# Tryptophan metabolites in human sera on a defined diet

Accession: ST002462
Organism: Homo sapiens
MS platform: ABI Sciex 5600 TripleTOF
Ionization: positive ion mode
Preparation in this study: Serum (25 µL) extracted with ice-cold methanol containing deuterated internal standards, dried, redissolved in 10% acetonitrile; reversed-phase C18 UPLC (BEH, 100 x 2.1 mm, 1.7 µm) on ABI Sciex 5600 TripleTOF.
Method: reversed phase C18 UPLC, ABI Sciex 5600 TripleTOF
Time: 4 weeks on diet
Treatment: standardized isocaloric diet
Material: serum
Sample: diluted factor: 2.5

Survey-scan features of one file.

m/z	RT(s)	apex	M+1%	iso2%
163.957	9	1.6e2	-	-
221.211	9	1.3e2	-	-
172.010	9	1.1e2	-	-
195.966	9	7.8e1	-	-
155.986	9	7.6e1	-	-
239.117	9	5.8e1	-	-
69.999	12	7.9e1	-	-
185.113	14	1.3e2	-	-
215.994	14	1.1e2	-	-
185.947	14	7.7e1	-	-
148.054	14	7.5e1	-	-
129.985	16	9.7e1	-	-
193.939	16	8.6e1	-	-
355.149	16	6.2e1	-	-
155.099	21	1.2e2	-	-
209.966	21	1.1e2	-	-
213.147	21	9.3e1	-	-
183.131	21	8.4e1	-	-
172.998	21	7.7e1	-	-
172.150	21	6.7e1	-	-
207.196	21	6.4e1	-	-
213.108	21	6.1e1	-	-
128.042	21	5.8e1	-	-
185.005	23	1.1e2	-	-
313.178	23	1.1e2	-	-
195.138	23	1.1e2	-	-
218.952	23	1.0e2	-	-
369.359	23	9.5e1	-	-
211.132	23	8.4e1	-	-
167.125	23	8.0e1	-	-
153.076	23	7.8e1	-	-
221.179	23	7.1e1	-	-
167.097	23	6.7e1	-	-
206.047	23	6.4e1	-	-
131.943	23	5.7e1	-	-
111.092	23	5.2e1	-	-
126.104	23	5.0e1	-	-
201.029	23	4.6e1	-	-
189.978	23	4.5e1	-	-
253.208	25	1.1e2	-	-
367.347	25	8.2e1	-	-
218.891	25	7.6e1	-	-
153.107	25	7.0e1	-	-
161.112	25	6.7e1	-	-
290.892	25	5.8e1	-	-
286.955	25	5.4e1	-	-
206.971	25	4.2e1	-	-
104.017	28	6.3e1	-	-
155.126	28	5.6e1	-	-
197.929	30	1.1e2	-	-
270.312	30	9.0e1	-	-
129.982	30	8.3e1	-	-
218.127	30	8.1e1	-	-
223.091	30	7.6e1	-	-
242.284	30	5.9e1	-	-
125.107	30	5.4e1	-	-
142.100	30	3.7e1	-	-
234.119	32	6.8e1	-	-
119.100	32	3.1e1	-	-
239.264	37	7.3e1	-	-
175.063	37	6.9e1	-	-
82.020	39	8.1e2	-	-
111.019	39	6.4e2	-	-
182.981	39	3.1e2	-	-
68.987	39	3.1e2	-	-
67.026	39	2.5e2	-	-
114.997	39	1.8e2	-	-
86.999	39	1.5e2	-	-
271.295	39	1.0e2	-	-
217.127	39	9.5e1	-	-
171.167	39	8.4e1	-	-
207.053	39	5.6e1	-	-
160.112	39	4.9e1	-	-
183.096	39	4.5e1	-	-
225.938	42	1.3e2	-	-
177.079	44	7.1e2	-	-
476.968	44	6.1e2	-	-
84.087	44	5.9e2	-	-
288.955	44	5.9e2	-	-
170.110	44	5.6e2	-	-
110.080	44	5.4e2	-	-
161.145	44	5.0e2	-	-
169.112	44	4.5e2	-	-
309.202	44	3.8e2	-	-
189.179	44	3.6e2	-	-
179.109	44	2.7e2	-	-
393.345	44	2.0e2	-	-
331.186	44	1.8e2	-	-
275.924	44	1.7e2	-	-
214.080	44	1.6e2	-	-
155.095	44	1.3e2	-	-
393.129	44	1.1e2	-	-
158.108	44	1.1e2	-	-
180.086	44	8.2e1	-	-
129.114	44	8.0e1	-	-
304.932	44	7.8e1	-	-
256.992	44	7.6e1	-	-
124.098	44	6.5e1	-	-
216.087	44	5.5e1	-	-
335.165	46	6.8e2	35	-
313.073	46	6.2e2	-	-
413.316	46	5.8e2	24	-
492.945	46	2.9e2	-	-
381.071	46	1.8e2	-	-
478.968	46	1.8e2	-	-
201.065	46	1.3e2	-	-
239.116	46	1.3e2	-	-
337.058	46	1.2e2	-	-
301.177	46	1.0e2	-	-
309.238	46	7.0e1	-	-
195.122	46	6.2e1	-	-
251.189	46	5.7e1	-	-
245.075	48	1.1e2	-	-
129.065	48	9.6e1	-	-
326.928	48	6.3e1	-	-
395.086	51	4.8e2	-	-
429.604	51	3.6e2	-	-
423.097	51	2.7e2	-	-
365.979	51	1.4e2	-	-
350.074	51	1.4e2	-	-
183.129	51	1.1e2	-	-
296.978	51	8.3e1	-	-
449.066	53	4.1e2	-	-
205.114	53	2.0e2	-	-
207.073	53	1.7e2	-	-
108.958	53	1.2e2	-	-
197.121	55	6.1e2	-	-
491.095	55	5.8e2	-	-
178.077	55	4.9e2	-	-
404.051	55	3.2e2	-	-
356.101	55	2.2e2	-	-
263.042	58	6.5e2	-	-
146.131	58	6.5e2	-	-
241.057	60	9.7e2	-	-
234.122	60	5.8e2	-	-
244.107	62	7.5e2	-	-
257.103	62	2.8e2	-	-
120.076	65	8.3e2	-	-
186.078	65	5.9e2	-	-
127.051	65	5.9e2	-	-
85.035	65	5.2e2	-	-
129.066	65	4.4e2	-	-
204.109	65	3.0e2	-	-
225.283	65	2.9e2	-	-
109.037	65	2.9e2	-	-
99.052	65	2.4e2	-	-
220.205	65	2.1e2	-	-
220.137	65	2.1e2	-	-
279.126	65	1.9e2	-	-
112.085	65	8.4e1	-	-
219.121	67	7.9e2	-	-
96.969	67	4.9e2	-	-
130.978	67	4.4e2	-	-
60.048	67	2.9e2	-	-
142.099	67	2.0e2	-	-
102.063	69	1.0e3	-	-
56.052	69	1.0e3	-	-
68.016	69	8.5e2	-	-
155.059	69	3.5e2	-	-
106.058	69	2.1e2	-	-
89.947	69	1.7e2	-	-
128.082	69	1.0e2	-	-
139.052	69	7.8e1	-	-
149.073	69	5.6e1	-	-
78.784	71	8.7e2	-	-
65.997	71	5.5e2	-	-
242.042	71	5.1e2	-	-
391.334	71	2.0e2	-	-
115.060	71	1.5e2	-	-
241.280	71	1.5e2	-	-
114.039	71	1.4e2	-	-
174.132	71	8.7e1	-	-
227.165	71	7.7e1	-	-
355.113	71	5.8e1	-	-
95.055	74	9.9e2	-	-
159.045	74	7.4e2	-	-
121.076	74	2.9e2	-	-
234.116	74	2.0e2	-	-
102.100	74	7.2e1	-	-
113.044	76	9.0e2	-	-
148.057	76	2.4e2	-	-
86.067	76	2.2e2	-	-
96.052	76	1.4e2	-	-
175.011	76	1.1e2	-	-
270.310	76	9.4e1	-	-
159.130	76	7.2e1	-	-
94.973	76	3.6e1	-	-
98.992	78	2.9e2	-	-
311.059	78	1.7e2	-	-
128.079	78	1.3e2	-	-
281.086	78	9.6e1	-	-
174.966	78	8.1e1	-	-
97.073	78	5.9e1	-	-
62.022	78	4.3e1	-	-
154.101	81	1.6e2	-	-
313.185	81	7.1e1	-	-
188.112	81	5.4e1	-	-
154.099	83	2.8e2	-	-
215.039	83	2.8e2	-	-
258.994	83	1.8e2	-	-
